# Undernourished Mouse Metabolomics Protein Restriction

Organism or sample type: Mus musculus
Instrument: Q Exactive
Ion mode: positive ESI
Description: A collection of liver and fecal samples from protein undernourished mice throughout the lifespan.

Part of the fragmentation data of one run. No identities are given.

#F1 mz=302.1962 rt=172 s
strong (>30%): 102.0928 302.2004
medium (5-30%): 62.0611 81.0710 84.0819 86.0975 123.1186 132.0673
weak (<5%): 86.0613 128.1086 143.1197

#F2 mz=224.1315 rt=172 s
strong (>30%): 93.0712 165.0571 224.1311
medium (5-30%): 58.0661 60.0818 79.0553 91.0556 119.0509 121.0665 155.9778 200.9752
weak (<5%): 95.0502 103.0555 177.9579

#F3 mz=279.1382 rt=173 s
strong (>30%): 120.0825 132.0674 149.0254
medium (5-30%): 86.0612 91.0555 92.0508 103.0557 108.0459 124.0888 201.0494 204.0463 219.0599 279.1374
weak (<5%): 68.0506

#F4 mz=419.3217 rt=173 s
strong (>30%): 57.0710 71.0866 85.1025 149.0256
medium (5-30%): 86.0977
weak (<5%): 70.0660 121.0297 158.8846 167.0363 387.7752

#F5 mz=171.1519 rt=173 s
strong (>30%): 55.0554 72.0454 83.0867 89.0722 171.1516
medium (5-30%): 69.0709 79.0555 86.0976 89.9414 111.0457 130.9684 148.9791
weak (<5%): 97.1025 107.0506

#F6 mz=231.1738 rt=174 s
strong (>30%): 86.0976
medium (5-30%): 69.0709 72.0818 231.1734

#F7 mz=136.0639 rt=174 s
strong (>30%): 136.0636
medium (5-30%): 91.0555 118.0667
weak (<5%): 55.9355 72.9381 94.0414 119.0369 119.0506

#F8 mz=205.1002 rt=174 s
strong (>30%): 118.0671 146.0625 188.0737
medium (5-30%): 132.0831 143.0753 144.0832 159.0944 170.0630
weak (<5%): 115.0560 142.0675

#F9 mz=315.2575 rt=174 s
strong (>30%): 81.0713 121.1032 139.1142 203.1313 259.1951 269.1045
medium (5-30%): 55.0554 69.0710 79.0555 93.0714 95.0870 97.0664 97.1029 185.1197

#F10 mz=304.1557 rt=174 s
strong (>30%): 85.0298 86.0978 107.0511 132.1040
medium (5-30%): 85.0409 88.0406 113.0615 125.0622 127.0521 143.1197 145.0630 173.0587 189.1266 240.1384

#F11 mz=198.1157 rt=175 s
strong (>30%): 76.0404 95.0870
medium (5-30%): 55.0553 67.0554 74.0247 81.0711 93.0713 123.0823 152.1093 198.1155
weak (<5%): 69.0709 79.0555 110.0617

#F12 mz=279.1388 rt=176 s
strong (>30%): 120.0827 132.0677 149.0257 219.0602
medium (5-30%): 57.0710 67.0553 68.0506 86.0614 91.0556 108.0461 124.0887 201.0497 204.0471 279.1378

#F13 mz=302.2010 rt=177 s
strong (>30%): 102.0930 302.2002
medium (5-30%): 62.0612 81.0711 84.0821 85.0297 86.0613 86.0976 123.1189 128.1089 132.0676 143.1202
weak (<5%): 58.0661 197.0843

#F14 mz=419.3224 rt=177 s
strong (>30%): 57.0711 71.0867 85.1026 149.0258
medium (5-30%): 86.0977 127.1502
weak (<5%): 70.0663 121.0302 244.0180

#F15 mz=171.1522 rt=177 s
strong (>30%): 72.0456 83.0868 89.0723 171.1519
medium (5-30%): 55.0554 79.0554 89.9412 97.1028 107.0509 111.0457 130.9686 148.9792
weak (<5%): 86.0978 126.0934

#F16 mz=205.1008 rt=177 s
strong (>30%): 118.0670 146.0624 188.0737
medium (5-30%): 132.0829 144.0831 149.0258 159.0942 170.0628
weak (<5%): 130.0676 142.0672 143.0755

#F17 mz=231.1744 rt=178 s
strong (>30%): 72.0819 86.0978
medium (5-30%): 55.0554 69.0710 132.1040 231.1743
weak (<5%): 134.0621 185.1674

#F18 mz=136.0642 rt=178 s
strong (>30%): 91.0557 136.0640
medium (5-30%): 118.0671
weak (<5%): 55.9355 94.0413 119.0372 119.0512

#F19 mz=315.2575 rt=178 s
strong (>30%): 69.0708 121.1026 139.1138 203.1306 259.1937 269.1033
medium (5-30%): 55.0552 67.0552 79.0553 81.0711 93.0711 95.0867 97.0664 97.1025

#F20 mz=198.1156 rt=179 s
strong (>30%): 76.0404 95.0869
medium (5-30%): 55.0553 67.0553 74.0246 81.0710 93.0712 110.0617 123.0820 152.1093 198.1158
weak (<5%): 126.9574 138.0565 152.0725

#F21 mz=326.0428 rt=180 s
strong (>30%): 233.0397 246.0477 308.0319 326.0423
medium (5-30%): 132.0466 188.0177 232.0326 260.0275 261.0352 264.0048 265.0148 279.0293 279.9988 295.0226

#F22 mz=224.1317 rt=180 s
strong (>30%): 93.0713 165.0571 224.1315
medium (5-30%): 58.0662 60.0817 79.0554 91.0556 107.0505 119.0511 121.0667 136.0778 155.9767 200.9755
weak (<5%): 95.0504

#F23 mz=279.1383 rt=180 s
strong (>30%): 120.0827 132.0676 149.0257
medium (5-30%): 68.0505 81.0711 86.0613 91.0555 105.0715 108.0461 124.0887 201.0494 204.0463 219.0605 279.1376

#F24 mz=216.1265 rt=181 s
strong (>30%): 76.0405 81.0712 95.0870 99.0819
medium (5-30%): 67.0554 69.0708 93.0716 123.0821 141.0933 152.1091 198.1154
weak (<5%): 55.0554 127.1210 216.1254

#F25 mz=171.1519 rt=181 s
strong (>30%): 72.0455 83.0868 89.0722 171.1517
medium (5-30%): 55.0553 79.0553 89.9410 107.0506 107.9519 111.0458 130.9683 148.9790
weak (<5%): 71.9303 86.0979

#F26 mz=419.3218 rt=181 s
strong (>30%): 57.0710 71.0866 85.1024 149.0257
medium (5-30%): 86.0977 127.1501
weak (<5%): 202.9615 306.2828

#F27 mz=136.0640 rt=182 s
strong (>30%): 91.0556 136.0638
medium (5-30%): 118.0667
weak (<5%): 94.0667 119.0369 119.0509

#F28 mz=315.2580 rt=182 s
strong (>30%): 69.0710 93.0713 121.1031 139.1140 203.1307 259.1935 269.1036
medium (5-30%): 67.0553 79.0553 81.0709 95.0869 97.0660 97.1026 185.1191

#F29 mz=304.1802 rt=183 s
strong (>30%): 85.0296 86.0977 107.0507 125.0617 304.1799
medium (5-30%): 60.0819 69.0710 97.0661 113.0614 115.0771 132.1040 143.0723 227.0947 240.1379

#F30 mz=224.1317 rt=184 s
strong (>30%): 93.0712 165.0569 224.1311
medium (5-30%): 58.0662 60.0817 79.0553 91.0555 107.0505 119.0506 121.0665 155.9768
weak (<5%): 95.0503 136.0773 200.9751

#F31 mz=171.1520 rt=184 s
strong (>30%): 72.0455 89.0722 171.1517
medium (5-30%): 55.0553 69.0710 79.0554 83.0867 86.0976 89.9412 107.0509 111.0458 130.9687 135.0465 148.9792

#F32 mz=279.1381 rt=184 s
strong (>30%): 120.0826 132.0675 149.0256
medium (5-30%): 81.0711 85.0296 86.0612 91.0554 99.0819 108.0460 124.0891 201.0493 204.0466 219.0600 279.1372

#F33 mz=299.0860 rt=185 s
strong (>30%): 61.0118 75.0274 97.0300 145.0340 163.0447
medium (5-30%): 57.0710 69.0347 103.0228 136.0638 137.0481 137.0672
weak (<5%): 81.0711 115.0407 139.0693

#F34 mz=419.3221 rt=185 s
strong (>30%): 57.0710 71.0866 85.1024 149.0255
medium (5-30%): 86.0975 127.1505
weak (<5%): 406.3771

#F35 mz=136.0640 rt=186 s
strong (>30%): 91.0556 136.0638
medium (5-30%): 118.0668
weak (<5%): 55.9354 72.9384 119.0368 119.0507

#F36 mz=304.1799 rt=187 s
strong (>30%): 85.0296 125.0616 304.1798
medium (5-30%): 60.0819 69.0710 72.0819 86.0976 97.0663 107.0508 113.0611 132.1040 143.0722 159.1152 245.1050

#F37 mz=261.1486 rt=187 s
strong (>30%): 84.0456 86.0977 132.1039
medium (5-30%): 56.0505 104.0544 130.0520 133.0336 150.0606 167.0840 197.1314 198.1148 213.0903 244.1215 261.1486

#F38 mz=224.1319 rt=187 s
strong (>30%): 93.0714 165.0574 224.1316
medium (5-30%): 58.0662 60.0819 79.0555 91.0558 95.0506 107.0509 119.0511 121.0669 155.9775 200.9757
weak (<5%): 177.9592

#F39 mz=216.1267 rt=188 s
strong (>30%): 76.0404 81.0710 95.0869 99.0819
medium (5-30%): 55.0553 67.0553 69.0709 123.0822 141.0933 152.1093 172.0992 198.1154 216.1265
weak (<5%): 93.0711

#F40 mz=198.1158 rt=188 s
strong (>30%): 76.0404 81.0711 95.0869
medium (5-30%): 55.0553 67.0552 74.0247 123.0822 152.1093 198.1161
weak (<5%): 58.0661 79.0554 93.0710 126.9575 144.9684

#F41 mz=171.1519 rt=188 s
strong (>30%): 72.0454 83.0867 89.0722 171.1516
medium (5-30%): 55.0553 79.0552 86.0974 89.9412 107.0508 107.9520 111.0455 125.0619 130.9682 148.9790

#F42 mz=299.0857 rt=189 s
strong (>30%): 61.0117 75.0274 145.0339 163.0447
medium (5-30%): 97.0298 103.0225 136.0638 137.0479
weak (<5%): 71.0867

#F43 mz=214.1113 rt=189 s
strong (>30%): 69.0711 76.0406 93.0715 97.0665 111.0824 139.0776 172.0996
medium (5-30%): 67.0555 79.0555 95.0870 126.0934 168.1047 214.1106
weak (<5%): 110.0621

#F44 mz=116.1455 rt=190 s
strong (>30%): 74.0975 116.1451
weak (<5%): 70.0662 72.0819

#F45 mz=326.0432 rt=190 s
strong (>30%): 233.0398 246.0477 261.0344 308.0316 326.0418
medium (5-30%): 70.0660 188.0190 213.1263 232.0325 260.0269 264.0045 265.0123 279.9998 295.0237

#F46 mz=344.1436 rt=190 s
strong (>30%): 61.0117 75.0274 163.0447
medium (5-30%): 97.0299 103.0230 137.0475 145.0338
weak (<5%): 69.0344 70.0662 116.0726

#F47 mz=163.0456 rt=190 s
strong (>30%): 61.0119 75.0277
medium (5-30%): 80.9464 97.0302 103.0231 116.9682 139.9846 145.0343 163.0434
weak (<5%): 69.0349 98.9572

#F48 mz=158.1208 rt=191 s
strong (>30%): 55.9356 56.0507 72.9384 86.0980 112.1141 128.9531 135.9479 146.9643
medium (5-30%): 69.0713 90.9493 102.0567 125.0047 153.9588 158.1203

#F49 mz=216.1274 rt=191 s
strong (>30%): 76.0407 95.0872 99.0822 141.0935
medium (5-30%): 55.0555 67.0555 69.0712 81.0713 97.0666 99.0458 123.0826 152.1098 198.1159 216.1273

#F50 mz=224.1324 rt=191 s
strong (>30%): 93.0716 165.0575 224.1321
medium (5-30%): 58.0664 60.0821 79.0557 91.0559 107.0510 119.0512 121.0670 155.9775 200.9761
weak (<5%): 76.0405 177.9597

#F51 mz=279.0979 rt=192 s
strong (>30%): 120.0830 132.0680 149.0261 279.0978
medium (5-30%): 68.0507 81.0713 86.0615 91.0559 108.0462 124.0888 201.0500 204.0470 219.0608
weak (<5%): 103.0563

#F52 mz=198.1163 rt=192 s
strong (>30%): 76.0407 81.0713 95.0872 152.1095
medium (5-30%): 55.0554 67.0555 74.0248 79.0557 84.0459 93.0716 110.0620 123.0828 144.9691 198.1160

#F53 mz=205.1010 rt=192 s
strong (>30%): 118.0673 146.0627 188.0740
medium (5-30%): 130.0674 132.0831 144.0835 149.0261 159.0951 170.0632
weak (<5%): 55.9357 117.0720 143.0758 163.9436 181.9544

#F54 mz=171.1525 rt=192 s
strong (>30%): 72.0458 89.0725 171.1523
medium (5-30%): 55.0555 79.0557 83.0870 89.9415 130.9690 148.9798
weak (<5%): 57.0346 69.0711 107.9521 111.0459 142.9680

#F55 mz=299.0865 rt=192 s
strong (>30%): 61.0120 75.0277 97.0302 145.0346 163.0454
medium (5-30%): 103.0231 137.0485
weak (<5%): 69.0349 136.0645

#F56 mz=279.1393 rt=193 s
strong (>30%): 120.0831 132.0681 149.0262
medium (5-30%): 57.0711 68.0509 86.0616 103.0561 108.0464 124.0894 201.0500 204.0477 219.0609 279.1385
weak (<5%): 121.0307

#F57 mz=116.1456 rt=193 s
strong (>30%): 74.0977 116.1455
weak (<5%): 57.0711 70.0665 72.0821

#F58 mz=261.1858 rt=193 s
strong (>30%): 84.0459 86.0979 97.0666 132.1044 141.0936
medium (5-30%): 76.0406 95.0873 99.0459 99.0823 123.0826 130.0525 198.1154 216.1267 244.1208

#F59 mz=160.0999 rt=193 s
strong (>30%): 57.0712 76.0407 85.0663 113.9659 118.0673
medium (5-30%): 56.9435 69.0712 72.9384 86.0980 114.0933 117.0593 130.0675 131.9773 132.0831

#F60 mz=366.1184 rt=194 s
strong (>30%): 84.0459 130.0524 157.0789 174.0406 203.0852
medium (5-30%): 56.0508 88.0409 120.0827 130.0672 158.0869 202.0358 220.0464 349.0902 366.1171

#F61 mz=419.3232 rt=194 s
strong (>30%): 57.0712 71.0869 85.1027 149.0260
medium (5-30%): 86.0981 127.1507
weak (<5%): 72.0823 74.0615 121.0312 167.0369 214.7886 247.1332 395.8346 401.4657

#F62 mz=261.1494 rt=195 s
strong (>30%): 86.0980 97.0666 141.0936
medium (5-30%): 76.0406 84.0459 95.0873 99.0459 99.0822 123.0827 132.1043 198.1162 216.1267 261.1493
weak (<5%): 81.0714

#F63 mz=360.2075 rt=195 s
strong (>30%): 102.0932 360.2075
medium (5-30%): 62.0613 81.0715 84.0824 86.0980 123.1190
weak (<5%): 67.0557 101.0249 128.1093

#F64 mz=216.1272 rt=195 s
strong (>30%): 95.0873 97.0666 99.0823 141.0936
medium (5-30%): 67.0555 71.0505 76.0407 81.0714 93.0716 95.0510 99.0458 123.0827 216.1267
weak (<5%): 69.0713

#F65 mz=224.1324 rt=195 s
strong (>30%): 93.0716 165.0576 224.1322
medium (5-30%): 58.0664 60.0820 79.0557 91.0559 95.0507 119.0515 121.0671 155.9777 200.9760
weak (<5%): 76.0407 107.0510

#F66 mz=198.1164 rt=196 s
strong (>30%): 76.0407 81.0714 95.0873
medium (5-30%): 55.0555 67.0555 74.0249 79.0557 93.0715 123.0827 152.1097 198.1154
weak (<5%): 96.0464 126.9576

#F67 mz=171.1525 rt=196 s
strong (>30%): 55.0555 72.0457 83.0871 89.0725 171.1522
medium (5-30%): 69.0712 71.9306 89.9416 107.9525 111.0461 125.0985 130.9688 148.9799
weak (<5%): 79.0555

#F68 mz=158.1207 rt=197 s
strong (>30%): 55.9357 56.0508 72.9384 86.0979 112.1141 128.9531
medium (5-30%): 69.0712 90.9494 102.0567 107.9526 135.9479 146.9640 153.9587 158.1205

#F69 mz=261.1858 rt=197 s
strong (>30%): 141.0936
medium (5-30%): 84.0459 86.0979 95.0872 97.0666 99.0459 99.0822 123.0828 132.1043 216.1270
weak (<5%): 67.0554 76.0406 81.0712 198.1163

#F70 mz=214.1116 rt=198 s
strong (>30%): 69.0712 76.0407 93.0716 97.0666 111.0825 139.0779 172.0999
medium (5-30%): 91.0559 95.0508 95.0871 121.0671 126.0936 168.1050 214.1113

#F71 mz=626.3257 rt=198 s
strong (>30%): 70.0664 86.0616 171.0795 189.0902 286.1445 456.2170
medium (5-30%): 68.0508 86.0978 127.0888 143.0842 143.1204 155.0840 626.3187
weak (<5%): 268.1337

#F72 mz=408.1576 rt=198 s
strong (>30%): 150.0571 151.0417 178.0535 179.0373 358.1188
medium (5-30%): 60.0456 79.0556 122.0622 134.0625 136.0417 182.0482 196.0643 238.0748 298.0980

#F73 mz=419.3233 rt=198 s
strong (>30%): 57.0712 71.0869 85.1027 149.0261
medium (5-30%): 86.0981 127.1506 146.0633 188.0742
weak (<5%): 121.0309 175.8218 205.1003

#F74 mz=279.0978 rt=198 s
strong (>30%): 149.0261 219.0608 279.0979
medium (5-30%): 91.0560 92.0510 108.0466 120.0830 124.0893 156.0144 201.0502 204.0475
weak (<5%): 57.0713 81.0712 173.0544

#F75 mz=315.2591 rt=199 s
strong (>30%): 121.1034 139.1142 203.1315 269.1049
medium (5-30%): 69.0712 79.0556 81.0713 93.0716 95.0872 97.1029 185.1196 213.1143 259.1949 268.1014

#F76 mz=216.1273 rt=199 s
strong (>30%): 95.0873 97.0666 99.0822 141.0936
medium (5-30%): 67.0555 71.0505 76.0407 81.0714 93.0716 95.0509 99.0459 123.0826 216.1271
weak (<5%): 55.0555

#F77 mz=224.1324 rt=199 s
strong (>30%): 93.0716 165.0576 224.1322
medium (5-30%): 58.0664 60.0821 79.0557 91.0559 119.0515 121.0670 155.9776
weak (<5%): 95.0509 96.9395 105.0470 200.9762

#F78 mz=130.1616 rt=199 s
strong (>30%): 88.1137 130.1615
medium (5-30%): 57.0711 74.0250 74.0977 84.0459 87.0057
weak (<5%): 84.0822 86.0978

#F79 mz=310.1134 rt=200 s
strong (>30%): 238.0905 310.1129
medium (5-30%): 121.0303 182.0636 210.0588 210.0941 274.0968 282.0812
weak (<5%): 60.0457 123.0464 134.0621 167.0370 197.0487 256.0853

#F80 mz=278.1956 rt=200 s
strong (>30%): 91.0559 105.0719 117.0721 278.1953
medium (5-30%): 84.0822 129.0721 155.0883 191.0887 205.1047 218.1127 219.0612 233.1369
weak (<5%): 58.0665 178.0806

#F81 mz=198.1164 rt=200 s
strong (>30%): 76.0408 81.0713 95.0873
medium (5-30%): 55.0555 67.0555 79.0556 96.0464 99.0823 123.0827 152.1101 198.1156
weak (<5%): 74.0251 93.0716 95.0510

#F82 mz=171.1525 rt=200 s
strong (>30%): 72.0457 83.0870 89.0726 171.1524
medium (5-30%): 55.0555 86.0981 89.9416 93.0716 107.0873 107.9522 130.9688 135.0827 148.9798 153.0938

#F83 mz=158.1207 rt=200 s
strong (>30%): 55.9357 56.0508 86.0979 112.1142 128.9532
medium (5-30%): 69.0712 72.9385 90.9492 102.0567 130.0676 135.9478 146.9639 153.9589 158.1205

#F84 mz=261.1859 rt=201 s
strong (>30%): 141.0936
medium (5-30%): 76.0407 86.0980 95.0873 97.0666 99.0822 105.0718 123.0827 151.0780 216.1270
weak (<5%): 81.0714 84.0459 95.0508 99.0459

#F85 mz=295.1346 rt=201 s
strong (>30%): 84.0460 120.0830 166.0894
medium (5-30%): 103.0561 130.0522 136.0643 136.0782 186.0950 295.1338
weak (<5%): 86.0978 90.0391 150.0803 232.1006 278.1083

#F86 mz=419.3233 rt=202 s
strong (>30%): 57.0712 71.0869 85.1027 149.0261
medium (5-30%): 127.1504
weak (<5%): 72.0822 86.0976

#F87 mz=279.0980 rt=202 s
strong (>30%): 149.0261 219.0609 279.0978
medium (5-30%): 57.0711 81.0713 91.0559 92.0510 108.0466 124.0892 201.0500 204.0477
weak (<5%): 95.0872 105.0718 156.0143

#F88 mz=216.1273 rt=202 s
strong (>30%): 95.0872 97.0666 99.0823 141.0936
medium (5-30%): 67.0555 71.0505 76.0407 81.0713 93.0715 95.0508 99.0458 123.0827 216.1266
weak (<5%): 55.0555

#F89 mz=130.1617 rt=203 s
strong (>30%): 88.1136 130.1614
medium (5-30%): 57.0712 74.0250 74.0978 84.0460 87.0056
weak (<5%): 84.0823 85.0664 86.0981 89.9414 113.9659

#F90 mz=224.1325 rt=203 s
strong (>30%): 93.0716 165.0577 224.1322
medium (5-30%): 58.0664 60.0820 79.0557 91.0560 119.0515 121.0670 155.9772
weak (<5%): 95.0509 103.0563 113.9657 200.9762

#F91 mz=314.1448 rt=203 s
strong (>30%): 268.1014
medium (5-30%): 70.0665 85.0299 184.1153 212.1104 286.1123
